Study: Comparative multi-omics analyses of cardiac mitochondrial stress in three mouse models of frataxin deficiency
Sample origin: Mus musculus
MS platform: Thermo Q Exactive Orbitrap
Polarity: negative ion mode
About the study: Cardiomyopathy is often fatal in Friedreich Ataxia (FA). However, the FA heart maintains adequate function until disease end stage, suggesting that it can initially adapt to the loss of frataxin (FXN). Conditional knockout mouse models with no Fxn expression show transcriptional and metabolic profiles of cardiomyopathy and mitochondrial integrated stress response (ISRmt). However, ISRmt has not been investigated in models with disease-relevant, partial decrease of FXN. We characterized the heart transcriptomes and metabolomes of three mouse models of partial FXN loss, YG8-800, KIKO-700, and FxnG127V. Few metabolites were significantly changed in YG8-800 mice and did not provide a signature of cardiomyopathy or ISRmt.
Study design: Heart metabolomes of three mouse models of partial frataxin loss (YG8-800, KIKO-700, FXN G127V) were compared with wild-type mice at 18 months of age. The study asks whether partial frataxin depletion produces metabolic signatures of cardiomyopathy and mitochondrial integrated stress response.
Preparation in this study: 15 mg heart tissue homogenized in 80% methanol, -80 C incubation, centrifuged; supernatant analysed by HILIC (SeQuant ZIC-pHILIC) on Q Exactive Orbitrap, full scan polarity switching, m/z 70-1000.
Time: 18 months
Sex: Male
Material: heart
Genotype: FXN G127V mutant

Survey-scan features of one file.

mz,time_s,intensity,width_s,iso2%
505.988,822,2.1e5,36,-
135.030,825,2.3e6,24,-
155.002,826,2.5e5,10,-
89.024,827,4.0e6,37,-
122.025,829,3.0e5,16,-
133.052,829,2.5e5,266,-
611.144,831,1.3e6,14,10
305.069,831,1.3e6,14,-
633.127,831,1.7e5,16,11
117.019,838,1.7e6,219,-
184.985,839,2.0e5,21,-
155.002,846,2.5e5,46,-
178.973,847,2.6e5,121,-
665.068,850,1.9e5,18,-
332.031,851,4.2e5,16,-
89.024,853,3.6e6,19,-
122.025,855,2.9e5,19,-
289.068,859,5.8e5,16,2
271.057,859,1.7e5,15,-
129.019,863,4.9e5,48,-
89.024,865,3.6e6,5,-
205.035,866,2.2e5,17,-
387.035,869,1.8e5,7,-
366.026,870,5.4e5,16,4
89.024,871,3.7e6,11,-
96.960,871,2.0e6,7,-
194.937,871,2.3e5,17,-
182.509,871,1.9e5,15,-
122.025,873,3.1e5,26,-
264.942,873,2.1e5,11,-
302.966,873,1.3e5,12,-
194.927,874,3.2e6,12,-
196.923,874,2.8e5,12,-
204.999,874,2.7e5,35,-
216.909,875,3.8e5,15,-
336.016,875,2.8e5,17,-
174.937,875,1.8e5,17,-
98.956,875,1.5e5,16,-
216.919,875,1.3e5,21,-
112.986,879,1.3e6,303,-
138.971,881,1.3e5,12,-
194.906,886,1.8e5,57,-
155.002,890,2.4e5,7,-
112.052,896,1.2e6,173,-
122.025,897,3.0e5,8,-
173.009,898,1.1e6,17,-
129.019,898,8.1e5,54,-
111.009,900,4.0e5,35,-
89.024,904,3.6e6,35,-
191.020,905,9.3e6,24,1
294.993,905,1.4e5,23,-
122.025,910,3.2e5,9,-
122.025,917,2.8e5,7,-
155.002,917,2.5e5,45,-
462.067,920,2.3e5,16,-
230.530,921,3.4e5,18,-
89.024,922,3.3e6,7,-
122.025,939,3.1e5,33,-
89.024,944,3.5e6,24,-
129.019,944,4.9e5,57,-
145.098,947,8.3e5,23,-
122.025,955,3.1e5,15,-
89.024,956,3.2e6,8,-
96.970,958,6.2e5,98,-
122.025,971,3.1e5,7,-
155.002,973,2.4e5,19,-
122.025,978,3.5e5,13,-
173.104,981,8.4e5,24,-
89.024,986,3.5e6,26,-
134.895,986,8.7e5,80,-
136.892,987,2.8e5,80,-
155.002,987,2.4e5,5,-
89.024,991,3.1e6,5,-
194.906,993,9.1e5,81,-
195.906,993,1.5e5,81,-
122.025,994,3.1e5,16,-
155.002,996,2.4e5,8,-
129.019,997,4.6e5,5,-
87.009,1006,4.5e5,45,-
89.024,1008,3.4e6,34,-
122.025,1011,3.3e5,10,-
122.025,1016,3.2e5,5,-
155.002,1017,2.3e5,18,-
155.002,1032,2.3e5,14,-
116.929,1035,1.3e6,80,-
221.025,1035,5.4e5,210,-
117.929,1035,1.5e5,80,-
101.024,1036,5.4e5,141,-
110.025,1038,3.9e5,256,-
127.015,1038,3.2e5,538,-
155.002,1039,2.4e5,7,-
87.009,1042,4.8e5,30,-
179.014,1043,4.5e5,197,-
89.024,1046,3.4e6,23,-
88.004,1046,9.8e5,26,-
75.009,1046,8.6e5,274,-
103.040,1046,5.1e5,367,-
129.019,1046,5.0e5,42,-
122.025,1046,3.5e5,35,-
138.020,1046,2.6e5,543,-
124.040,1046,2.6e5,359,-
115.040,1047,2.7e5,362,-
99.006,1047,1.8e5,171,-
223.020,1047,1.4e5,53,-
141.017,1049,2.9e6,146,1
155.002,1050,2.3e5,10,-
116.972,1050,1.3e5,64,-
